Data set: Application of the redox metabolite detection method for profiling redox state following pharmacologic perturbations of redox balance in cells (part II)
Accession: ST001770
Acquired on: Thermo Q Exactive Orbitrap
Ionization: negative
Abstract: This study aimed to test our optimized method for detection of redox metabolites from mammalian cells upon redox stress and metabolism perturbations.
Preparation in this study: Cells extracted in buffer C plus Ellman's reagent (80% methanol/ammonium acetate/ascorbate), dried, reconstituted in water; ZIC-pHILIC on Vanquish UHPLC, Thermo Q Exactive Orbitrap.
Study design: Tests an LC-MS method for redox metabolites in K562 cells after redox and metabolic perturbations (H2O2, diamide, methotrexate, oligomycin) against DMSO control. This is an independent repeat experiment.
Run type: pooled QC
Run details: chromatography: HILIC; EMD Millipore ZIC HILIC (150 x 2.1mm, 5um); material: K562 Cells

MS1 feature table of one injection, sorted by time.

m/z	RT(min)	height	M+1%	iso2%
343.076	9.17	3.7e5	33	-
506.097	9.17	8.7e4	-	-
457.090	9.19	5.3e5	-	-
297.047	9.19	2.8e5	-	-
390.999	9.19	1.6e5	-	-
257.982	9.19	1.5e5	-	-
305.052	9.19	1.4e5	-	-
335.096	9.19	1.2e5	-	-
501.047	9.22	3.2e5	-	-
500.053	9.22	2.2e5	-	-
624.069	9.26	6.6e5	10	10
229.977	9.26	4.0e5	-	-
237.125	9.26	3.5e5	-	-
514.019	9.28	9.8e4	20	-
79.957	9.29	7.0e5	-	-
351.087	9.29	5.2e5	-	-
351.035	9.29	4.2e5	-	-
648.051	9.29	3.5e5	-	-
353.994	9.29	3.5e5	-	-
647.140	9.31	1.3e5	18	-
300.054	9.31	7.9e4	-	-
596.121	9.31	6.1e4	-	-
73.029	9.33	9.7e5	-	-
471.107	9.33	5.1e5	-	-
376.007	9.33	3.5e5	6	-
521.034	9.35	1.4e5	-	-
646.051	9.35	6.6e4	-	-
157.014	9.37	8.4e5	-	-
458.082	9.37	4.8e5	-	-
323.025	9.37	4.3e5	-	-
375.015	9.39	9.7e4	-	-
374.043	9.40	9.0e5	7	-
351.080	9.40	7.1e5	5	-
231.062	9.40	5.6e5	-	-
261.073	9.40	4.5e5	-	-
498.041	9.42	8.3e4	-	-
550.063	9.42	6.9e4	-	-
253.002	9.44	1.0e6	-	-
350.050	9.44	6.9e5	-	-
83.014	9.44	6.0e5	-	-
565.038	9.44	4.9e5	13	-
354.065	9.44	4.8e5	-	-
577.235	9.44	4.2e5	-	-
393.013	9.44	3.6e5	-	-
520.036	9.46	7.2e4	-	-
234.992	9.46	5.8e4	-	-
207.015	9.47	7.5e5	-	-
603.085	9.47	5.7e5	-	-
86.001	9.47	5.4e5	-	-
333.077	9.47	4.4e5	-	-
573.032	9.47	4.1e5	-	-
225.099	9.47	3.1e5	-	-
549.059	9.47	2.8e5	-	-
372.030	9.47	2.0e5	-	-
315.013	9.49	1.0e6	3	-
478.069	9.49	4.5e5	6	-
389.015	9.49	1.1e5	-	-
663.153	9.49	1.0e5	27	-
501.217	9.49	8.4e4	34	-
685.138	9.49	7.0e4	-	-
571.056	9.51	2.6e5	11	-
545.050	9.51	2.4e5	-	-
529.087	9.53	1.5e5	-	-
391.033	9.53	7.2e4	-	-
182.009	9.54	1.1e6	-	-
535.027	9.54	6.3e5	18	18
138.020	9.54	6.2e5	-	-
255.233	9.54	4.5e5	-	-
309.019	9.54	4.1e5	30	-
375.038	9.54	3.2e5	-	-
421.227	9.54	1.9e5	-	-
277.057	9.54	1.8e5	-	-
487.202	9.54	1.8e5	-	-
389.050	9.54	1.7e5	8	-
324.094	9.54	1.5e5	-	-
255.995	9.54	1.4e5	-	-
483.106	9.56	4.5e5	23	-
154.062	9.58	6.2e5	-	-
373.029	9.58	1.7e5	-	-
556.107	9.58	1.4e5	-	-
353.010	9.58	1.3e5	-	-
550.118	9.58	1.1e5	-	-
412.064	9.58	1.1e5	-	-
251.052	9.58	9.7e4	-	-
234.158	9.58	9.1e4	-	-
130.051	9.62	9.7e5	-	-
157.124	9.62	6.4e5	-	-
690.174	9.62	3.7e5	24	-
396.999	9.62	3.5e5	7	-
900.260	9.62	2.9e5	-	-
213.017	9.62	2.8e5	-	-
161.009	9.62	2.5e5	-	-
339.057	9.62	2.3e5	-	-
397.131	9.62	1.9e5	-	-
353.054	9.62	1.5e5	-	-
305.052	9.62	1.4e5	-	-
533.116	9.62	1.4e5	-	-
458.903	9.62	1.3e5	-	-
349.042	9.62	1.1e5	-	-
236.031	9.62	1.0e5	-	-
265.020	9.62	9.3e4	-	-
328.128	9.62	9.2e4	-	-
307.115	9.62	7.1e4	-	-
317.114	9.62	7.1e4	-	-
262.018	9.62	6.9e4	-	-
321.047	9.62	6.6e4	-	-
435.079	9.62	6.2e4	-	-
358.092	9.64	9.8e5	24	1
229.959	9.64	1.9e5	-	-
717.193	9.65	6.9e5	-	-
397.116	9.65	4.6e5	15	-
257.091	9.65	4.2e5	-	-
307.074	9.65	3.8e5	3	-
287.102	9.65	3.4e5	-	-
514.138	9.65	3.2e5	9	-
130.087	9.65	3.2e5	-	-
573.148	9.65	2.5e5	8	-
228.064	9.65	2.2e5	-	-
244.072	9.65	1.5e5	-	-
374.087	9.65	1.3e5	-	-
294.052	9.65	1.3e5	-	-
242.080	9.65	1.2e5	-	-
129.056	9.65	1.0e5	-	-
423.031	9.65	9.5e4	-	-
314.112	9.65	7.5e4	-	-
513.127	9.65	7.4e4	-	-
563.142	9.65	6.3e4	-	-
306.051	9.67	1.9e5	-	-
548.191	9.69	1.0e6	15	6
95.962	9.69	9.6e5	-	-
365.126	9.69	7.9e5	10	-
688.214	9.69	6.5e5	32	5
152.060	9.69	5.3e5	-	-
337.094	9.69	5.1e5	4	-
167.035	9.69	5.0e5	-	-
226.049	9.69	4.9e5	1	-
218.036	9.69	4.4e5	-	-
505.145	9.69	3.8e5	18	-
123.993	9.69	3.8e5	-	-
871.282	9.69	3.8e5	-	-
200.070	9.69	3.5e5	-	-
114.056	9.69	3.2e5	-	-
98.974	9.69	2.8e5	-	-
724.227	9.69	2.7e5	-	-
220.033	9.69	2.6e5	-	-
533.139	9.69	2.3e5	-	-
449.108	9.69	1.2e5	-	-
445.092	9.69	1.1e5	-	-
366.069	9.69	1.0e5	-	-
239.060	9.69	8.6e4	-	-
278.047	9.69	8.4e4	-	-
269.249	9.69	7.6e4	-	-
396.962	9.69	7.4e4	-	-
372.066	9.69	7.3e4	-	-
687.229	9.69	7.1e4	-	-
312.086	9.69	6.6e4	-	-
695.248	9.71	7.1e5	22	5
659.234	9.71	2.9e5	19	-
512.178	9.71	9.8e4	-	-
174.033	9.72	1.1e6	-	-
168.028	9.72	8.8e5	-	-
315.081	9.72	5.7e5	4	-
112.040	9.72	5.4e5	-	-
174.048	9.72	5.3e5	-	-
147.043	9.72	4.7e5	-	-
351.094	9.72	3.7e5	5	-
185.969	9.72	3.3e5	-	-
322.079	9.72	2.2e5	-	-
76.970	9.72	2.0e5	-	-
173.980	9.72	1.7e5	-	-
357.155	9.72	1.4e5	-	-
245.056	9.72	1.2e5	-	-
527.127	9.72	1.2e5	-	-
484.148	9.72	1.0e5	-	-
476.166	9.72	9.4e4	-	-
371.067	9.72	7.3e4	-	-
409.100	9.72	7.1e4	-	-
379.088	9.72	6.9e4	-	-
262.025	9.72	6.9e4	-	-
534.160	9.74	1.3e5	9	-
156.030	9.76	9.5e5	-	-
131.083	9.76	8.4e5	-	-
344.061	9.76	3.1e5	-	-
87.045	9.76	2.2e5	-	-
93.035	9.76	1.7e5	-	-
357.108	9.76	1.6e5	-	-
482.039	9.76	1.3e5	-	-
342.055	9.76	1.3e5	-	-
353.054	9.76	1.1e5	-	-
256.236	9.76	1.0e5	-	-
382.063	9.76	7.8e4	-	-
298.047	9.76	6.4e4	-	-
563.140	9.76	6.3e4	-	-
249.150	9.76	6.2e4	-	-
241.218	9.76	5.7e4	-	-
174.089	9.79	6.5e5	-	-
381.544	9.79	2.0e5	-	-
223.028	9.79	1.2e5	-	-
487.127	9.79	9.6e4	-	-
127.051	9.79	8.7e4	-	-
